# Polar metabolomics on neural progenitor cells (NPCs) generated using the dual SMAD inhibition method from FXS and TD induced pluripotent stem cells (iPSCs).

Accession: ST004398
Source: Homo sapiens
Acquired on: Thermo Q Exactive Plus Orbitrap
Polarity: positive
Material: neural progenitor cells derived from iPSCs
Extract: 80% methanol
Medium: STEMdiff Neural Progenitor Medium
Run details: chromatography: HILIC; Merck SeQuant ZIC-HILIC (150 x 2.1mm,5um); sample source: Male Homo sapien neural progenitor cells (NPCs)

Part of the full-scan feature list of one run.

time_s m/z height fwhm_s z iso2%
136 827.171 3.5e5 10 - -
136 815.693 3.4e5 47 - -
136 581.021 3.1e5 14 - -
136 737.775 2.7e5 11 - -
136 646.900 2.6e5 10 - -
136 767.126 2.2e5 8 - -
136 613.880 2.1e5 10 - -
138 762.466 6.5e5 13 - -
138 244.190 6.0e5 7 - -
138 432.280 5.1e5 8 - -
138 783.144 4.9e5 16 - -
138 476.306 4.8e5 6 - -
138 693.749 4.1e5 8 - -
138 723.100 3.8e5 8 - -
138 752.448 3.4e5 13 - -
138 774.634 3.4e5 30 - -
138 180.102 3.3e5 8 - -
138 177.127 2.4e5 8 - -
138 752.785 2.2e5 14 - -
138 754.573 1.7e5 18 - -
139 531.816 5.9e5 8 2 -
139 642.382 5.3e5 14 - -
139 797.821 5.3e5 13 3 -
139 509.803 4.4e5 7 - -
139 695.762 3.8e5 10 - -
139 812.495 3.5e5 10 3 -
139 733.618 2.9e5 16 - -
139 752.557 2.9e5 9 - -
139 679.074 2.4e5 10 3 -
139 798.823 2.0e5 10 - -
139 666.077 2.0e5 16 - -
141 739.119 6.8e5 11 - -
141 768.470 6.3e5 13 3 -
141 724.444 6.2e5 11 3 -
141 388.254 5.9e5 6 - -
141 680.418 5.0e5 9 3 -
141 767.461 3.1e5 7 - -
141 708.760 2.3e5 9 - -
142 344.227 6.6e5 9 - -
142 84.620 5.6e5 13 - -
142 709.768 5.3e5 14 3 -
142 695.093 5.0e5 11 - -
142 739.788 4.7e5 11 - -
142 219.113 3.9e5 7 - -
142 798.490 3.3e5 14 - -
142 133.086 2.9e5 11 - -
142 89.060 1.9e5 11 - -
144 370.225 3.8e5 6 - -
144 212.164 3.4e5 6 - -
144 754.464 3.3e5 17 - -
144 202.086 2.6e5 7 - -
144 726.539 1.9e5 11 - -
145 225.999 5.0e5 4 - -
145 283.175 4.4e5 7 - -
146 325.145 7.1e5 7 - -
146 196.097 7.0e5 6 - -
146 83.050 6.4e5 7 - -
146 420.148 6.1e5 4 - -
146 281.138 5.9e5 6 - -
146 105.070 5.4e5 7 - -
146 619.272 5.0e5 7 - -
146 176.107 4.8e5 7 - -
146 85.029 4.7e5 6 - -
146 192.159 4.2e5 6 - -
146 302.196 4.0e5 6 - -
146 132.081 3.6e5 4 - -
146 342.171 3.4e5 6 - -
146 403.122 2.5e5 6 - -
146 188.092 2.1e5 7 - -
146 330.191 1.6e5 7 - -
148 418.388 5.3e5 11 1 -
148 402.212 3.9e5 7 - -
148 238.107 3.4e5 6 - -
148 204.123 2.9e5 7 - -
148 490.285 2.9e5 6 - -
148 232.227 2.5e5 14 - -
148 446.259 2.5e5 6 - -
148 448.180 2.1e5 7 - -
148 118.065 2.1e5 14 - -
148 240.142 1.9e5 16 - -
148 756.589 1.3e5 24 - -
148 158.117 1.2e5 14 - -
149 229.154 2.0e5 97 - -
149 326.378 1.4e5 24 - -
151 289.162 5.5e5 43 - -
151 809.585 1.9e5 10 - -
151 298.346 1.8e5 116 - -
151 811.602 1.7e5 19 - -
151 725.557 1.4e5 11 - -
151 798.540 1.3e5 33 - -
153 418.352 3.9e5 23 1 -
153 842.662 6.3e4 11 - -
155 502.498 2.1e5 17 - -
155 267.145 1.2e5 23 - -
155 155.118 8.6e4 59 - -
155 188.176 7.5e4 103 - -
156 190.053 2.3e5 24 - -
156 302.305 2.1e5 24 - -
156 222.052 1.0e5 9 - -
156 488.394 1.0e5 100 - -
158 181.026 5.3e5 11 - -
158 198.052 1.7e5 10 - -
158 835.664 7.6e4 17 - -
159 194.084 2.3e5 81 - -
161 231.120 7.2e4 9 - -
161 139.050 6.3e4 36 - -
162 172.097 1.2e5 74 - -
162 228.196 7.8e4 100 - -
162 128.143 6.0e4 16 - -
162 133.097 5.8e4 17 - -
163 146.980 3.9e5 7 - -
163 409.183 1.0e5 118 - -
163 157.097 8.3e4 106 - -
163 138.091 8.0e4 21 - -
163 182.190 7.9e4 73 - -
163 838.561 6.4e4 16 - -
165 231.206 2.2e5 26 - -
165 149.071 8.0e4 16 - -
165 153.102 5.5e4 9 - -
166 281.116 2.5e5 31 - -
166 532.439 2.0e5 121 - -
166 162.058 1.2e5 30 - -
166 208.100 1.0e5 53 - -
166 159.157 9.9e4 118 - -
166 388.393 9.0e4 56 - -
166 719.540 6.3e4 14 - -
168 151.096 4.1e5 24 - -
168 101.060 8.2e4 161 - -
168 161.082 8.0e4 11 - -
168 314.180 6.3e4 17 - -
168 138.055 5.6e4 11 - -
169 83.082 1.2e5 23 - -
169 269.211 6.7e4 11 - -
169 142.061 6.5e4 17 - -
169 560.470 6.4e4 9 - -
171 143.081 1.5e5 157 - -
171 601.037 1.0e5 6 - -
171 172.146 4.6e4 16 - -
172 332.314 2.3e5 27 - -
173 311.164 3.2e5 192 - -
173 380.241 2.0e5 53 - -
173 174.022 9.6e4 14 - -
173 251.089 5.8e4 14 - -
175 171.185 1.3e5 31 - -
175 168.123 1.0e5 26 - -
175 283.122 1.0e5 43 - -
176 235.111 2.2e5 48 - -
176 142.159 1.7e5 164 - -
176 332.347 1.6e5 24 - -
176 398.266 8.9e4 24 - -
176 194.065 8.8e4 21 - -
178 87.100 3.3e5 7 - -
178 146.063 1.8e5 29 - -
178 133.032 1.4e5 27 - -
178 132.121 1.1e5 140 - -
178 335.341 8.8e4 20 - -
178 175.090 6.8e4 21 - -
178 205.086 6.6e4 73 - -
178 285.094 6.2e4 10 - -
178 140.071 5.7e4 17 - -
178 124.076 5.1e4 16 - -
179 95.061 6.2e5 159 - -
179 103.076 5.9e5 6 - -
179 146.980 5.7e5 6 - -
179 289.162 5.6e5 10 - -
179 215.154 4.7e5 13 - -
179 261.109 4.4e5 11 - -
179 102.092 3.8e5 195 - -
179 241.184 3.7e5 11 - -
179 155.154 3.3e5 13 - -
179 91.054 3.0e5 33 - -
179 330.315 2.8e5 9 - -
179 174.058 2.2e5 29 - -
179 279.093 2.2e5 29 - -
179 147.101 2.0e5 6 - -
179 217.104 2.0e5 10 - -
179 195.088 1.9e5 179 - -
179 305.157 1.5e5 13 - -
179 143.118 1.4e5 7 - -
179 346.310 1.4e5 30 - -
179 267.180 1.4e5 9 - -
179 231.120 1.4e5 20 - -
179 157.079 1.2e5 23 - -
179 98.080 1.2e5 50 - -
179 243.185 1.1e5 19 - -
179 185.111 9.9e4 43 - -
179 268.212 8.7e4 21 - -
179 153.102 8.6e4 80 - -
179 312.167 8.6e4 150 - -
179 136.112 7.5e4 90 - -
179 141.077 7.1e4 13 - -
179 158.117 6.2e4 27 - -
179 83.086 5.9e4 17 - -
179 151.061 5.3e4 10 - -
181 87.400 1.1e5 20 - -
181 95.086 9.8e4 160 - -
181 94.066 6.8e4 11 - -
182 91.055 2.4e5 76 - -
182 398.232 2.2e5 138 1 -
182 104.053 1.7e5 29 - -
182 571.687 1.3e5 11 3 -
182 663.453 1.3e5 164 - -
182 151.087 8.6e4 41 - -
182 533.442 7.7e4 97 - -
182 586.697 7.5e4 11 - -
182 601.037 7.2e4 6 - -
182 286.237 5.9e4 13 - -
183 160.116 7.7e4 94 - -
183 134.081 6.6e4 10 - -
185 275.105 6.3e4 11 - -
185 747.572 4.7e4 14 - -
188 522.597 8.3e4 93 - -
188 365.206 7.8e4 107 - -
188 118.069 7.5e4 93 - -
188 314.180 6.3e4 21 - -
188 99.075 6.2e4 19 - -
188 269.211 5.7e4 6 - -
189 79.022 6.8e5 14 - -
189 355.063 6.6e5 16 1 -
189 150.058 3.6e5 29 - -
189 269.099 2.7e5 120 - -
189 75.100 1.9e5 158 - -
189 318.279 1.8e5 24 1 -
189 89.071 1.4e5 127 - -
189 127.050 1.4e5 16 - -
189 243.185 6.5e4 10 - -
189 285.210 5.8e4 7 - -
189 76.074 4.8e4 11 - -
189 233.078 4.5e4 13 - -
189 392.287 4.2e4 27 - -
191 202.180 4.1e5 56 1 -
191 192.138 2.6e5 194 - -
191 193.072 1.2e5 30 - -
191 226.180 4.7e4 13 - -
192 362.289 6.7e5 27 1 -
192 348.325 1.7e5 24 - -
192 284.197 1.4e5 86 - -
192 164.115 5.8e4 19 - -
193 123.092 1.3e5 81 - -
193 124.052 9.5e4 19 - -
193 185.128 8.7e4 97 - -
193 168.069 8.5e4 11 - -
193 338.341 7.6e4 74 - -
195 302.284 1.1e5 30 - -
195 160.097 9.1e4 56 - -
195 215.139 8.6e4 33 - -
195 304.318 6.8e4 9 - -
195 155.106 6.4e4 103 - -
195 286.310 6.2e4 36 - -
195 123.060 5.5e4 16 - -
195 550.628 5.0e4 43 - -
196 167.093 6.1e5 17 1 -
196 176.164 1.4e5 17 - -
196 368.424 8.5e4 131 - -
196 344.227 7.4e4 52 - -
196 332.351 6.8e4 7 - -
196 154.086 5.7e4 70 - -
198 105.070 5.2e4 23 - -
198 244.097 4.7e4 23 - -
199 98.060 1.5e5 67 - -
199 188.128 1.1e5 37 - -
199 153.091 7.4e4 39 - -
199 115.050 5.0e4 14 - -
199 76.076 4.9e4 23 - -
199 125.096 4.9e4 19 - -
201 148.043 6.8e5 19 1 -
201 170.117 2.7e5 29 - -
201 80.050 8.5e4 110 - -
201 106.053 5.5e4 11 - -
201 141.051 5.0e4 16 - -
201 209.068 4.6e4 9 - -
202 170.092 2.8e5 21 - -
202 203.139 8.7e4 33 - -
202 235.080 7.2e4 20 - -
202 277.128 5.1e4 19 - -
203 250.093 3.8e5 17 1 -
203 253.128 7.7e4 26 - -
203 206.048 6.8e4 17 - -
203 285.094 5.9e4 36 - -
205 176.037 6.3e5 19 - -
205 142.123 1.3e5 57 - -
205 221.095 1.2e5 31 - -
205 210.196 1.2e5 67 - -
205 124.112 6.1e4 26 - -
205 222.149 5.0e4 10 - -
205 173.128 4.6e4 27 - -
206 146.980 6.0e5 6 - -
206 101.108 5.9e5 11 - -
206 87.100 5.8e5 6 - -
206 85.076 4.5e5 80 - -
206 169.133 3.5e5 70 - -
206 109.076 2.9e5 96 - -
206 71.074 2.8e5 10 - -
206 172.112 2.8e5 63 - -
206 87.092 2.8e5 83 - -
206 163.098 2.6e5 141 - -
206 139.123 2.2e5 152 - -
206 179.126 2.2e5 47 - -
206 197.165 2.1e5 7 - -
206 261.130 1.5e5 29 - -
206 200.143 1.5e5 11 - -
206 214.253 1.5e5 84 - -
206 168.069 1.2e5 34 - -
206 231.120 1.1e5 20 - -
206 148.097 1.0e5 29 - -
206 300.201 7.4e4 23 - -
206 190.050 7.2e4 84 - -
206 270.154 5.5e4 16 - -
206 197.103 5.5e4 16 - -
206 352.248 5.5e4 19 - -
206 130.032 5.4e4 20 - -
206 113.060 4.8e4 9 - -
206 112.112 4.5e4 36 - -
206 208.133 4.5e4 10 - -
206 122.060 4.3e4 14 - -
206 404.236 4.1e4 10 - -
208 738.949 6.1e4 10 - -
208 93.041 6.1e4 16 - -
209 169.097 2.8e5 16 - -
209 144.927 1.7e5 63 - -
209 147.076 4.9e4 26 - -
211 186.221 9.1e4 170 - -
211 107.086 5.7e4 21 - -
211 94.045 4.9e4 13 - -
211 115.070 4.4e4 14 - -
212 153.066 1.1e5 24 - -
212 326.207 6.7e4 46 - -
212 210.079 6.4e4 11 - -
212 327.078 5.4e4 24 - -
212 123.080 4.6e4 10 - -
213 222.043 6.0e4 11 - -
213 251.089 5.6e4 33 - -
213 198.112 4.9e4 31 - -
213 270.102 4.9e4 42 - -
213 199.108 4.5e4 24 - -
215 187.097 5.5e4 29 - -
215 198.123 4.8e4 16 - -
216 157.170 4.6e5 31 - -
216 252.109 4.1e5 17 - -
216 139.050 1.7e5 23 - -
216 121.040 1.3e5 19 - -
216 106.086 7.1e4 26 - -
216 377.229 5.5e4 27 - -
216 173.082 4.5e4 7 - -
218 242.284 1.3e5 67 - -
218 134.081 1.2e5 17 - -
218 187.144 6.6e4 21 - -
218 154.061 5.4e4 14 - -
219 244.154 1.4e5 26 - -
219 94.065 8.3e4 71 - -
219 96.081 5.7e4 50 - -
219 209.068 4.9e4 24 - -
219 105.034 3.7e4 10 - -
221 170.073 1.6e5 14 - -
221 124.076 1.6e5 20 - -
221 100.022 8.3e4 21 - -
221 279.133 6.7e4 24 - -
222 109.032 4.6e5 13 - -
222 196.077 4.1e5 14 - -
222 274.054 2.8e5 14 - -
222 273.058 8.0e4 10 - -
222 199.169 5.6e4 14 - -
222 148.023 5.6e4 11 - -
222 277.179 5.1e4 14 - -
222 204.087 4.8e4 6 - -
222 212.105 4.4e4 9 - -
223 134.060 4.3e5 16 - -
223 158.173 4.8e4 19 - -
225 137.046 1.9e5 21 - -
225 195.081 9.9e4 14 - -
225 171.078 9.2e4 14 - -
225 167.081 9.0e4 64 - -
225 99.075 7.1e4 34 - -
225 226.118 5.7e4 19 - -
226 182.092 6.5e4 21 - -
226 189.113 6.0e4 53 - -
226 124.051 5.8e4 7 - -
226 283.103 5.4e4 7 - -
226 81.070 4.7e4 20 - -
226 211.133 4.3e4 13 - -
226 680.479 4.0e4 11 - -
228 113.071 3.7e5 175 - -
228 136.087 3.2e5 123 - -
228 315.272 1.2e5 172 - -
228 209.102 9.6e4 31 - -
228 121.076 8.2e4 67 - -
228 352.248 7.4e4 30 - -
228 76.076 6.4e4 29 - -
228 106.053 6.0e4 37 - -
228 322.910 5.3e4 14 - -
228 236.149 4.3e4 17 - -
228 200.092 4.0e4 10 - -
228 284.170 4.0e4 14 - -
229 218.211 1.7e5 33 - -
229 139.086 1.3e5 104 - -
229 245.149 1.1e5 36 - -
229 219.080 1.0e5 26 - -
229 176.093 9.5e4 115 - -
229 399.235 6.5e4 53 - -
229 243.185 5.9e4 26 - -
